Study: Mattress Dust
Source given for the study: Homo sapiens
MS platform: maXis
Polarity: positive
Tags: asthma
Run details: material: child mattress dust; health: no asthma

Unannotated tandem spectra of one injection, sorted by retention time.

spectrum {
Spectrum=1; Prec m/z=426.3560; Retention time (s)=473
95.086 | 853
107.085 | 539
109.101 | 598
123.116 | 320
149.098 | 303
149.130 | 319
307.262 | 10000
308.265 | 2673
309.268 | 313
426.355 | 2644
}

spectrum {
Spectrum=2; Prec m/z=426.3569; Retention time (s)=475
93.068 | 385
95.086 | 617
109.064 | 368
109.099 | 1035
133.100 | 371
137.134 | 487
307.261 | 10000
308.264 | 2778
426.356 | 1744
}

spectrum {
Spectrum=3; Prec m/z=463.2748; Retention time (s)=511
121.062 | 399
365.142 | 503
383.150 | 778
385.290 | 10000
386.295 | 1455
401.163 | 402
419.176 | 1421
420.181 | 463
437.184 | 714
463.275 | 2484
}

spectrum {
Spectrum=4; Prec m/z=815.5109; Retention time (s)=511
487.230 | 1376
488.226 | 433
815.511 | 10000
}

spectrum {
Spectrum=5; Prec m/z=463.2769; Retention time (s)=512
247.206 | 505
365.144 | 887
383.151 | 488
385.290 | 10000
386.295 | 2190
401.168 | 703
419.176 | 1345
437.185 | 742
460.764 | 429
463.273 | 3889
}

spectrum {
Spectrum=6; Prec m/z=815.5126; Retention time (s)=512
487.231 | 641
488.230 | 206
749.296 | 227
815.512 | 10000
}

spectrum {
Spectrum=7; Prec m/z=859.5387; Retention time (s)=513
133.083 | 252
859.538 | 10000
}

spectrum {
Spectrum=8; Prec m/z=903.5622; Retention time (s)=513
903.565 | 10000
}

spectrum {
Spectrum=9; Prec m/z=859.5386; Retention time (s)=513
859.537 | 10000
}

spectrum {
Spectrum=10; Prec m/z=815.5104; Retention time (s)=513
487.226 | 478
488.233 | 185
815.512 | 10000
}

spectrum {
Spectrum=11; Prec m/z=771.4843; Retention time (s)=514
419.181 | 155
771.487 | 10000
}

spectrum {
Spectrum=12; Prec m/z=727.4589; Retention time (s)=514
727.460 | 10000
}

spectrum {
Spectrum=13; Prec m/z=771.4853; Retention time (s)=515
419.170 | 90
771.486 | 10000
}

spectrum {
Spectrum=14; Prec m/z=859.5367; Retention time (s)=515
531.261 | 864
533.260 | 349
859.539 | 10000
}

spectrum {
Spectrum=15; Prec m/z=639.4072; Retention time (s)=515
553.290 | 168
639.407 | 10000
}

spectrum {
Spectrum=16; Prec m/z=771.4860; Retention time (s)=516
771.485 | 10000
}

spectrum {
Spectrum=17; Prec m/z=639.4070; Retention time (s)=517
553.292 | 86
639.407 | 10000
}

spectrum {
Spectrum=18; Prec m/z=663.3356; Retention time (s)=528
184.073 | 239
543.386 | 345
663.335 | 10000
}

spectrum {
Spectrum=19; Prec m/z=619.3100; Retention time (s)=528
499.356 | 575
619.309 | 10000
}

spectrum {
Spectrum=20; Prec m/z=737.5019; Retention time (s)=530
737.499 | 10000
}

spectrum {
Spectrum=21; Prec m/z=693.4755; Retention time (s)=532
371.162 | 271
693.475 | 10000
}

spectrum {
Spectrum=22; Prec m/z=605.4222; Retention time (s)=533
605.422 | 10000
}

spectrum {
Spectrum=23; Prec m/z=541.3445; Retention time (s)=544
144.075 | 645
377.214 | 522
541.344 | 10000
}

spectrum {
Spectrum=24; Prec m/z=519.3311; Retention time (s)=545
177.111 | 876
246.087 | 459
474.180 | 704
517.370 | 4128
519.329 | 10000
}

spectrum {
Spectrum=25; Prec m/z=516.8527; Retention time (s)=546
289.158 | 8501
474.188 | 10000
}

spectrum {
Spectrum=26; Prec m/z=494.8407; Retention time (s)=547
133.087 | 10000
177.111 | 8037
289.160 | 5581
333.189 | 5044
}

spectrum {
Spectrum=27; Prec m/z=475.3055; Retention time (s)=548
133.086 | 1043
282.281 | 548
311.291 | 631
473.344 | 4673
475.304 | 10000
}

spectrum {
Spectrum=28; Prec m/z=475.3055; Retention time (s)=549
177.113 | 598
311.288 | 892
333.183 | 589
473.342 | 2192
475.306 | 10000
}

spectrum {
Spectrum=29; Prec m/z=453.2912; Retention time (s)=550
450.277 | 651
450.784 | 1071
453.290 | 10000
}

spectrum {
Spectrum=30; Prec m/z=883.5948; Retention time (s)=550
883.593 | 10000
}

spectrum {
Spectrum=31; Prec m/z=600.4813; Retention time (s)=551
125.095 | 356
215.126 | 9448
216.130 | 1107
217.133 | 177
311.293 | 10000
312.296 | 2043
313.296 | 291
600.480 | 3457
}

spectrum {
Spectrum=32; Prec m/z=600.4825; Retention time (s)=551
125.094 | 353
215.127 | 8608
216.130 | 1147
311.293 | 10000
312.295 | 2274
313.299 | 349
600.483 | 2341
}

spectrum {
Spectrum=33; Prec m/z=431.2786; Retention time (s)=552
311.293 | 6372
312.294 | 2107
429.267 | 1470
429.317 | 5215
431.279 | 10000
}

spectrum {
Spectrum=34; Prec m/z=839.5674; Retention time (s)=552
133.088 | 160
839.569 | 10000
}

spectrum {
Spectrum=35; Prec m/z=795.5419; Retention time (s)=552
795.543 | 10000
}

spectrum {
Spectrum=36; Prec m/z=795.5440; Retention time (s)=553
795.328 | 93
795.544 | 10000
}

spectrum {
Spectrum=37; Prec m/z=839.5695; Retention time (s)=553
839.570 | 10000
}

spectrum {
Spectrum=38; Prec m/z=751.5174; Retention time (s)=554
385.177 | 157
751.517 | 10000
}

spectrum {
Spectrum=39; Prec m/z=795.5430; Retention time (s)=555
795.544 | 10000
795.734 | 158
}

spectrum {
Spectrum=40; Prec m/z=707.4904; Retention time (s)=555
184.071 | 166
707.491 | 10000
}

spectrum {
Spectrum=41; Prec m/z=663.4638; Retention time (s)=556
311.289 | 213
663.464 | 10000
}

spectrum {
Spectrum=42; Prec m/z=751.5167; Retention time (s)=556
385.172 | 101
751.516 | 10000
}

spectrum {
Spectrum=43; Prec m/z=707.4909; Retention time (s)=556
184.067 | 65
707.491 | 10000
}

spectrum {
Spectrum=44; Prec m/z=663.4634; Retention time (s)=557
311.290 | 110
663.465 | 10000
}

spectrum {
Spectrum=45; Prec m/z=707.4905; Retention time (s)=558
707.166 | 51
707.372 | 69
707.491 | 10000
}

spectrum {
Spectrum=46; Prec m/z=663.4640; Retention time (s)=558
663.261 | 54
663.463 | 10000
}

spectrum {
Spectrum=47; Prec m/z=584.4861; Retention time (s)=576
109.100 | 601
199.132 | 9346
199.169 | 637
200.133 | 1351
282.277 | 1038
283.268 | 540
311.293 | 10000
312.295 | 3828
313.303 | 540
584.487 | 3125
}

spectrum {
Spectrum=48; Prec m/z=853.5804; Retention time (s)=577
853.585 | 10000
}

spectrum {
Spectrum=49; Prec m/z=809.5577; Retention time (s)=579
427.210 | 748
809.561 | 10000
}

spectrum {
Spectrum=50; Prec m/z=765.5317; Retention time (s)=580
765.534 | 10000
}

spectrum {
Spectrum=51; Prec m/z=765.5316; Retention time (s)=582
765.532 | 10000
}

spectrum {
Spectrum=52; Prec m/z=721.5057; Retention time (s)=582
184.070 | 140
721.506 | 10000
}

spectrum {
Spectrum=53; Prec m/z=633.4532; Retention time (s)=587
633.358 | 58
633.454 | 10000
}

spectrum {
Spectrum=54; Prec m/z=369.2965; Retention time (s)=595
106.084 | 523
311.293 | 845
352.392 | 1941
353.390 | 682
354.337 | 547
369.296 | 10000
}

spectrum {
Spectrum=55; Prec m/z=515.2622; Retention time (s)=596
142.938 | 886
395.309 | 629
435.306 | 297
515.261 | 10000
}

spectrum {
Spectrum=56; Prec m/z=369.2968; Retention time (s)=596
352.392 | 1700
353.392 | 449
369.296 | 10000
}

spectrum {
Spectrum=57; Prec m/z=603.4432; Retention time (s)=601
483.363 | 533
603.444 | 10000
}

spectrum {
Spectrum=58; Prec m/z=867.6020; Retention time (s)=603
867.496 | 396
867.601 | 10000
}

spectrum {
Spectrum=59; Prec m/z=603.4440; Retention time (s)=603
483.359 | 644
603.443 | 10000
}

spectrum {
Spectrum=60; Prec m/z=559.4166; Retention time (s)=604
559.283 | 540
559.418 | 10000
}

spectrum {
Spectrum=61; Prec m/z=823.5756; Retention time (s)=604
133.082 | 305
823.577 | 10000
}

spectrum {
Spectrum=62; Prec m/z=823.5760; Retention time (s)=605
177.114 | 142
823.577 | 10000
}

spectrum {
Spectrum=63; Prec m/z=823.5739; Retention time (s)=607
823.447 | 2517
823.574 | 10000
}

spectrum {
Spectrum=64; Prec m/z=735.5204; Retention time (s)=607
615.445 | 565
735.522 | 10000
}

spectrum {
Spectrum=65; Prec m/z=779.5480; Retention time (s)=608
133.084 | 141
184.074 | 163
779.548 | 10000
}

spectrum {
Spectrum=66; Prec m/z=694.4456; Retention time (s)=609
177.107 | 471
283.260 | 859
311.293 | 1600
312.292 | 493
377.212 | 611
691.367 | 2607
691.495 | 10000
692.366 | 2600
692.499 | 5571
694.446 | 7783
}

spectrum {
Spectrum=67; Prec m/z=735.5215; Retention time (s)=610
735.393 | 969
735.523 | 10000
}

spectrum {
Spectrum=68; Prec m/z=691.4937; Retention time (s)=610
691.364 | 589
691.494 | 10000
}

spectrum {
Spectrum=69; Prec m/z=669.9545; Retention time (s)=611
133.085 | 3718
144.074 | 4536
166.092 | 6187
177.111 | 3606
188.101 | 2258
283.263 | 4099
311.294 | 10000
312.302 | 4346
377.206 | 3813
589.428 | 3928
}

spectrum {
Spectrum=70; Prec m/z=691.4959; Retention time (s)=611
691.363 | 374
691.496 | 10000
}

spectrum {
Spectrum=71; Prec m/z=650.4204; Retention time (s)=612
133.086 | 476
144.078 | 307
166.087 | 349
177.109 | 338
283.261 | 601
377.216 | 307
421.247 | 311
647.469 | 7378
648.473 | 4976
650.420 | 10000
}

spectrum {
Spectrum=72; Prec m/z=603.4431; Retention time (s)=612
603.316 | 168
603.444 | 10000
}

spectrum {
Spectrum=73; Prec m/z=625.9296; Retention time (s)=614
133.086 | 10000
134.088 | 3281
144.076 | 5415
166.089 | 3262
177.112 | 5059
210.120 | 2964
255.228 | 3162
283.263 | 5513
289.169 | 2964
311.295 | 2944
}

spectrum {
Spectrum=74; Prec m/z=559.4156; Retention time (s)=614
559.416 | 10000
}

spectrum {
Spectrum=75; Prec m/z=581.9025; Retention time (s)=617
133.086 | 7207
144.076 | 2966
166.090 | 1996
177.113 | 10000
221.135 | 2053
283.260 | 5210
289.163 | 2357
377.212 | 2642
}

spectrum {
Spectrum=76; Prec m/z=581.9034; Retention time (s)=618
133.087 | 10000
144.076 | 5669
155.098 | 4294
166.090 | 5225
177.110 | 7803
282.279 | 4365
283.264 | 4055
}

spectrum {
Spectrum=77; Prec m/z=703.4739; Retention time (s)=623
184.071 | 717
309.275 | 775
335.218 | 1451
336.220 | 370
391.240 | 638
392.242 | 364
701.467 | 507
703.474 | 10000
}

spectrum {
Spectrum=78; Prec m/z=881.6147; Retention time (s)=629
881.615 | 10000
}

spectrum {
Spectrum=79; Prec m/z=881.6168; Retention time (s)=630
133.083 | 275
881.616 | 10000
}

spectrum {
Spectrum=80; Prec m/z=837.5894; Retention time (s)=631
837.588 | 10000
}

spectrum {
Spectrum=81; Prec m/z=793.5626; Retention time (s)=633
793.564 | 10000
}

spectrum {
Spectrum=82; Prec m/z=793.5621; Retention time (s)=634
184.073 | 413
791.546 | 275
793.562 | 10000
}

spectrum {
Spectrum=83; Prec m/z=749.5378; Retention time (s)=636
184.070 | 173
749.536 | 10000
}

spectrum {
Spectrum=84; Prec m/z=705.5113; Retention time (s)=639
184.075 | 411
307.259 | 294
309.277 | 1047
321.236 | 207
323.259 | 235
703.477 | 254
705.510 | 10000
}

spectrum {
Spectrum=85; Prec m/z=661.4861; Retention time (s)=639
311.293 | 133
661.485 | 10000
}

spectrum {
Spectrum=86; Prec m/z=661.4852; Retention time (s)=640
661.484 | 10000
}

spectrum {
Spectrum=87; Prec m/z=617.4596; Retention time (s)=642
617.459 | 10000
}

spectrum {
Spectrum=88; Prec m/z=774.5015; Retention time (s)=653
144.076 | 743
166.089 | 440
177.112 | 953
184.071 | 388
221.139 | 348
377.213 | 427
774.502 | 10000
}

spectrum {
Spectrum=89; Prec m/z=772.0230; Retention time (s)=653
133.084 | 10000
144.075 | 4077
155.098 | 2871
166.090 | 6001
177.111 | 7847
184.072 | 4973
188.098 | 6079
221.135 | 5259
421.240 | 4717
}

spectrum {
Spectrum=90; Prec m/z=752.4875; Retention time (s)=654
133.085 | 559
144.077 | 344
166.088 | 308
177.111 | 685
188.100 | 509
221.137 | 258
333.188 | 273
377.212 | 471
421.237 | 370
752.487 | 10000
}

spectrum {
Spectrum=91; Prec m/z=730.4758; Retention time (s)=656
133.085 | 486
144.075 | 296
166.092 | 241
177.110 | 390
184.075 | 457
188.100 | 222
221.140 | 241
377.208 | 198
728.493 | 386
730.473 | 10000
}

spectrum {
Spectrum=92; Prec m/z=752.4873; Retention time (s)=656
133.085 | 617
177.110 | 411
184.073 | 394
377.214 | 540
752.487 | 10000
}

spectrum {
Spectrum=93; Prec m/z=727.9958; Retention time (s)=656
133.085 | 9561
144.076 | 4331
166.088 | 7905
177.111 | 10000
188.105 | 4216
221.138 | 3064
232.131 | 2971
333.192 | 3203
377.213 | 3225
463.244 | 2971
}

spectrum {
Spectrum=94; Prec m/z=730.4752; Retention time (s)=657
133.083 | 298
144.074 | 237
166.086 | 288
177.109 | 669
221.138 | 224
333.189 | 286
421.248 | 286
427.292 | 245
728.486 | 322
730.474 | 10000
}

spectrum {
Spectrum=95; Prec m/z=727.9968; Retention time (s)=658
133.086 | 7871
144.075 | 10000
166.089 | 8169
177.111 | 6548
188.102 | 4285
210.117 | 4663
311.296 | 4204
377.210 | 4258
419.215 | 3289
421.236 | 3936
}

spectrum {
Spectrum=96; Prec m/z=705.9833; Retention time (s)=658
133.085 | 8467
134.088 | 5317
166.087 | 5728
177.111 | 10000
188.101 | 6357
232.127 | 4958
309.276 | 8491
311.292 | 8218
323.258 | 4329
703.494 | 4795
}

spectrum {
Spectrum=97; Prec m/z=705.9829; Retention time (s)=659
133.085 | 4478
144.077 | 3831
166.088 | 3557
177.111 | 5298
188.103 | 2673
309.279 | 5000
311.293 | 4031
323.257 | 4739
421.235 | 2974
703.490 | 10000
}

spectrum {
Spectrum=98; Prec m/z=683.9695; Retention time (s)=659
133.086 | 5493
144.076 | 4314
166.089 | 2268
177.114 | 8701
210.115 | 2224
283.262 | 10000
297.239 | 2493
311.293 | 3000
325.273 | 3298
377.216 | 2568
}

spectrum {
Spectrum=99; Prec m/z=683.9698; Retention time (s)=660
133.086 | 8047
144.077 | 7759
166.088 | 4292
177.111 | 7773
188.101 | 3430
210.116 | 2190
283.261 | 10000
311.293 | 2629
325.271 | 2378
377.214 | 2529
}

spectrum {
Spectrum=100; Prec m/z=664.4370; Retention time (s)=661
133.085 | 762
144.077 | 527
166.090 | 454
177.110 | 537
188.099 | 318
283.263 | 424
309.275 | 348
311.293 | 8057
312.294 | 1357
664.434 | 10000
}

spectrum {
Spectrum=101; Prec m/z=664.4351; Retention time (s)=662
133.085 | 305
144.075 | 380
166.090 | 200
177.112 | 231
188.101 | 192
210.115 | 209
311.292 | 3442
312.296 | 587
377.214 | 228
664.435 | 10000
}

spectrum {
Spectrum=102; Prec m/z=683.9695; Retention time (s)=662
133.086 | 4148
144.076 | 2482
166.089 | 3120
177.112 | 2625
221.138 | 2446
283.260 | 10000
284.265 | 2891
311.296 | 5107
325.272 | 4451
377.213 | 2092
}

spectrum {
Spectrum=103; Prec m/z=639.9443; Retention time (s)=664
133.085 | 10000
144.075 | 8320
166.088 | 6318
177.111 | 9414
188.101 | 4302
283.260 | 5239
311.289 | 6621
333.189 | 3770
377.214 | 5684
421.238 | 5576
}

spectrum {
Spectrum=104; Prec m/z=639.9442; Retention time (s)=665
133.085 | 8379
144.074 | 4648
166.090 | 8608
177.110 | 10000
253.213 | 8057
281.246 | 3752
283.261 | 4705
309.276 | 6895
311.292 | 7144
419.225 | 4438
}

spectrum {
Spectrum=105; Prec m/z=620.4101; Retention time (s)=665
133.083 | 391
144.074 | 177
166.086 | 463
177.112 | 306
377.214 | 239
421.235 | 167
613.331 | 181
620.408 | 10000
}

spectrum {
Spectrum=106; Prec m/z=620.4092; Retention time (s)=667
133.085 | 300
144.075 | 180
166.088 | 251
177.113 | 263
188.102 | 171
333.192 | 108
377.213 | 109
419.226 | 129
613.324 | 133
620.409 | 10000
}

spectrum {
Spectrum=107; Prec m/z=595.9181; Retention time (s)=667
133.085 | 7900
144.076 | 6787
166.088 | 5908
177.110 | 8867
255.231 | 5737
269.246 | 10000
283.263 | 3533
311.289 | 3599
333.185 | 3340
377.216 | 4048
}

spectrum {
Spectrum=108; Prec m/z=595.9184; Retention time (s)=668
133.086 | 10000
144.075 | 8135
166.089 | 4729
177.112 | 5337
221.134 | 2034
255.229 | 1799
269.248 | 2439
377.216 | 3918
421.238 | 2279
485.346 | 1799
}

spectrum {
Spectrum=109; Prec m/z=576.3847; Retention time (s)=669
133.083 | 522
144.075 | 660
177.110 | 575
221.135 | 265
333.180 | 203
377.218 | 352
569.309 | 271
576.382 | 10000
}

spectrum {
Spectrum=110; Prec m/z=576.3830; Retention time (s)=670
133.087 | 547
144.074 | 409
166.090 | 237
177.110 | 417
188.101 | 145
221.137 | 149
377.211 | 315
421.240 | 176
569.314 | 227
576.383 | 10000
}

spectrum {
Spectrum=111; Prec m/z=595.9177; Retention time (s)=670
133.086 | 4312
144.074 | 4106
166.090 | 3755
177.111 | 10000
255.228 | 3225
283.258 | 4253
311.293 | 3372
377.211 | 4136
421.239 | 3577
}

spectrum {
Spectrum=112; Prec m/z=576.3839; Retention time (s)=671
133.084 | 524
144.076 | 377
166.088 | 319
177.111 | 343
188.099 | 209
333.186 | 231
377.213 | 289
421.247 | 226
569.301 | 194
576.383 | 10000
}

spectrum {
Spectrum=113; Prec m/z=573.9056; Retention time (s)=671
133.085 | 10000
144.075 | 9443
166.089 | 7656
177.111 | 9014
188.098 | 4290
333.181 | 3982
377.214 | 5986
525.289 | 3210
569.317 | 3333
571.420 | 3333
}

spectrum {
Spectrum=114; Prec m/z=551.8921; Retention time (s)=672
133.085 | 10000
144.076 | 8691
166.090 | 3030
177.112 | 6113
188.102 | 4104
221.138 | 5142
333.185 | 3728
377.213 | 6309
419.226 | 4248
525.291 | 2725
}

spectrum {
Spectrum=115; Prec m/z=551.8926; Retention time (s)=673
133.085 | 10000
144.076 | 6196
166.089 | 2429
177.112 | 6748
188.098 | 2295
333.188 | 2781
377.214 | 4590
421.243 | 2698
515.354 | 2195
525.286 | 3049
}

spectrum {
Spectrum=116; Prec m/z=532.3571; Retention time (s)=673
133.085 | 271
166.089 | 602
177.112 | 432
532.357 | 10000
}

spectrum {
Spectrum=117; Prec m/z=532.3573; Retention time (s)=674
133.084 | 639
144.078 | 461
177.110 | 390
178.117 | 173
287.139 | 180
333.189 | 186
377.215 | 184
481.259 | 177
525.289 | 554
532.357 | 10000
}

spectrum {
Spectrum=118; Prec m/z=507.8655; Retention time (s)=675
133.087 | 6831
144.077 | 10000
166.090 | 6870
177.114 | 9473
221.136 | 5122
437.240 | 4268
}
